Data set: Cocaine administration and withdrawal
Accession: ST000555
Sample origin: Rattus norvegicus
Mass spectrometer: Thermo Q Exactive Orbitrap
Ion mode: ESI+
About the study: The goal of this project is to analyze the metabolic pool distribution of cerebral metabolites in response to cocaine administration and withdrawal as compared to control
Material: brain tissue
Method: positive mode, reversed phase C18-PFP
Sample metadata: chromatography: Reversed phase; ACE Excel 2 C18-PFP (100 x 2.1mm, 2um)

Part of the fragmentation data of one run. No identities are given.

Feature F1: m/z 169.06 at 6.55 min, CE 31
|m/z (Th)|abundance|
|---:|---:|
|107.11|67|
|109.25|44|
|122.29|24|
|123.12|148|
|124.15|23|
|125.14|27|
|126.16|29|
|136.16|26|
|137.05|255|
|140.11|74|
|141.10|519|
|149.02|26|
|150.24|147|
|151.09|999|
|152.09|66|

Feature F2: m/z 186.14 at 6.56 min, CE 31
|m/z (Th)|abundance|
|---:|---:|
|95.05|109|
|104.11|119|
|110.15|878|
|111.16|102|
|120.07|135|
|123.16|134|
|139.19|180|
|140.13|215|
|142.99|204|
|151.06|91|
|152.96|103|
|154.07|225|
|157.12|226|
|158.23|114|
|167.07|891|
|168.23|600|
|169.07|703|
|170.08|999|

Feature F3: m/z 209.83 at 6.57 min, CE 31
|m/z (Th)|abundance|
|---:|---:|
|139.07|56|
|163.02|119|
|164.09|71|
|167.09|51|
|177.89|999|
|179.90|27|
|182.08|30|
|191.09|33|
|192.07|50|
|195.63|21|

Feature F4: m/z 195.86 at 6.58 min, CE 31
|m/z (Th)|abundance|
|---:|---:|
|163.95|999|

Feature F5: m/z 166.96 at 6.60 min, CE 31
|m/z (Th)|abundance|
|---:|---:|
|105.12|40|
|107.22|37|
|120.13|338|
|121.10|345|
|123.15|54|
|124.09|45|
|125.13|32|
|133.02|30|
|134.02|120|
|134.98|999|
|136.04|28|
|137.08|27|
|138.17|156|
|139.17|123|
|148.15|97|
|149.10|305|
|150.14|29|
|153.02|45|

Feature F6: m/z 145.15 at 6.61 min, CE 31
|m/z (Th)|abundance|
|---:|---:|
|85.11|354|
|86.13|26|
|98.34|22|
|99.09|243|
|127.01|999|

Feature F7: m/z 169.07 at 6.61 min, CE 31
|m/z (Th)|abundance|
|---:|---:|
|107.21|77|
|109.13|53|
|122.14|27|
|123.14|167|
|124.10|23|
|125.12|29|
|126.16|23|
|127.18|21|
|137.06|178|
|140.14|64|
|141.14|524|
|149.11|34|
|150.25|152|
|151.06|999|
|152.09|70|

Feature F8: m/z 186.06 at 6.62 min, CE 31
|m/z (Th)|abundance|
|---:|---:|
|95.01|80|
|104.06|97|
|110.07|999|
|111.23|109|
|120.05|145|
|123.11|118|
|139.08|179|
|140.14|184|
|143.02|175|
|151.01|81|
|152.89|112|
|153.93|152|
|157.08|268|
|158.13|98|
|167.05|955|
|168.22|572|
|169.06|540|
|169.99|927|

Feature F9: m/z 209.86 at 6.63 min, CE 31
|m/z (Th)|abundance|
|---:|---:|
|139.07|41|
|163.00|129|
|163.97|78|
|167.11|50|
|177.88|999|
|181.99|27|
|191.02|33|
|192.09|44|

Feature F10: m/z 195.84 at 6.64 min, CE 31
|m/z (Th)|abundance|
|---:|---:|
|163.96|999|

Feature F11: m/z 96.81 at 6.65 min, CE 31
|m/z (Th)|abundance|
|---:|---:|
|69.03|55|
|79.05|999|

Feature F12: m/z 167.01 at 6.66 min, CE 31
|m/z (Th)|abundance|
|---:|---:|
|105.16|31|
|107.23|64|
|109.16|30|
|120.10|532|
|121.17|467|
|123.18|100|
|124.10|75|
|125.14|55|
|134.01|129|
|135.05|999|
|136.07|38|
|137.11|59|
|138.14|201|
|139.18|181|
|148.13|181|
|149.05|489|
|150.06|73|
|152.84|39|

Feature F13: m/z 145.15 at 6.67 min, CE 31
|m/z (Th)|abundance|
|---:|---:|
|85.12|336|
|86.13|26|
|98.33|22|
|99.12|255|
|127.05|999|

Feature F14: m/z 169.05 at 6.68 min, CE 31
|m/z (Th)|abundance|
|---:|---:|
|107.12|71|
|109.13|71|
|121.96|30|
|123.12|143|
|124.11|21|
|125.16|27|
|126.11|31|
|136.99|136|
|140.08|74|
|141.12|507|
|149.01|30|
|150.22|157|
|151.11|999|
|152.20|53|

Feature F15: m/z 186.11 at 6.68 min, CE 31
|m/z (Th)|abundance|
|---:|---:|
|95.15|80|
|104.18|76|
|110.11|728|
|111.17|72|
|120.12|114|
|123.24|137|
|126.18|74|
|139.17|161|
|140.11|164|
|143.14|155|
|151.16|94|
|154.04|120|
|157.03|210|
|158.10|78|
|167.08|819|
|168.26|531|
|169.06|563|
|170.01|999|

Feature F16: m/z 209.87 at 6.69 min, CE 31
|m/z (Th)|abundance|
|---:|---:|
|139.14|49|
|163.07|123|
|164.08|66|
|167.11|47|
|177.92|999|
|182.01|33|
|191.01|40|
|192.08|50|

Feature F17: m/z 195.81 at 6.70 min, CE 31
|m/z (Th)|abundance|
|---:|---:|
|163.97|999|
|177.06|22|
|178.10|26|

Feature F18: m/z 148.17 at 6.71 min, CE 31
|m/z (Th)|abundance|
|---:|---:|
|88.14|54|
|101.10|122|
|102.11|470|
|121.09|267|
|129.08|497|
|130.07|999|
|131.14|30|

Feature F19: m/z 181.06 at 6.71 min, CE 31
|m/z (Th)|abundance|
|---:|---:|
|132.18|20|
|133.15|441|
|134.15|750|
|135.10|166|
|148.96|999|
|152.08|167|
|153.17|37|
|161.02|20|
|162.09|93|
|163.08|157|
|164.17|21|

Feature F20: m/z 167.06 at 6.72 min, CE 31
|m/z (Th)|abundance|
|---:|---:|
|104.97|55|
|107.11|90|
|120.10|890|
|121.13|807|
|122.12|65|
|123.12|164|
|124.05|100|
|125.16|119|
|134.17|104|
|134.95|999|
|135.98|47|
|137.00|50|
|138.15|418|
|139.10|308|
|140.15|89|
|148.07|192|
|149.05|811|
|150.15|115|

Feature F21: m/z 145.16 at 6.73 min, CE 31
|m/z (Th)|abundance|
|---:|---:|
|85.12|358|
|86.18|25|
|98.35|25|
|99.11|244|
|103.18|20|
|127.03|999|

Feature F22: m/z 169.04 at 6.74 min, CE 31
|m/z (Th)|abundance|
|---:|---:|
|107.16|79|
|109.21|61|
|122.03|34|
|123.12|143|
|126.20|31|
|136.98|108|
|140.15|78|
|141.12|554|
|149.01|27|
|150.26|151|
|151.09|999|
|152.10|56|

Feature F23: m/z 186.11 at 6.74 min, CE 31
|m/z (Th)|abundance|
|---:|---:|
|76.99|72|
|95.18|90|
|104.03|105|
|110.08|726|
|111.15|81|
|120.09|131|
|123.15|126|
|139.14|145|
|140.16|144|
|143.09|206|
|151.17|90|
|154.05|76|
|157.06|240|
|158.20|86|
|167.14|773|
|168.25|481|
|169.07|661|
|170.08|999|

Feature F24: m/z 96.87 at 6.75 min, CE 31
|m/z (Th)|abundance|
|---:|---:|
|55.31|34|
|69.17|104|
|79.03|999|
|97.07|31|

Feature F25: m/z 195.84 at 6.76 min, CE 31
|m/z (Th)|abundance|
|---:|---:|
|163.95|999|
|177.05|29|
|178.06|40|

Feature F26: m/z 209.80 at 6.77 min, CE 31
|m/z (Th)|abundance|
|---:|---:|
|139.16|70|
|163.06|207|
|164.01|71|
|167.18|65|
|177.89|999|
|180.04|25|
|181.11|24|
|182.10|35|
|191.14|49|
|192.05|62|

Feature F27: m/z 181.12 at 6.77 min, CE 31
|m/z (Th)|abundance|
|---:|---:|
|133.07|446|
|134.15|758|
|135.12|187|
|148.99|999|
|152.06|145|
|153.07|39|
|162.08|82|
|163.05|153|
|164.08|31|

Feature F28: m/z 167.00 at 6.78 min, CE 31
|m/z (Th)|abundance|
|---:|---:|
|105.10|43|
|107.14|102|
|120.10|999|
|121.11|707|
|122.09|46|
|123.16|144|
|124.09|91|
|125.13|97|
|131.02|45|
|134.06|116|
|134.96|718|
|136.05|61|
|137.27|46|
|138.10|268|
|139.10|321|
|148.18|190|
|149.07|877|
|150.15|83|

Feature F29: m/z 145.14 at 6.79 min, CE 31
|m/z (Th)|abundance|
|---:|---:|
|85.10|355|
|86.19|25|
|98.29|27|
|99.11|238|
|103.13|24|
|127.06|999|

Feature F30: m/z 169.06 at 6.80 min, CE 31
|m/z (Th)|abundance|
|---:|---:|
|95.11|21|
|107.08|72|
|109.18|56|
|122.25|23|
|123.14|157|
|125.07|20|
|126.08|21|
|137.02|78|
|140.21|87|
|141.13|602|
|150.32|170|
|151.10|999|
|152.11|60|
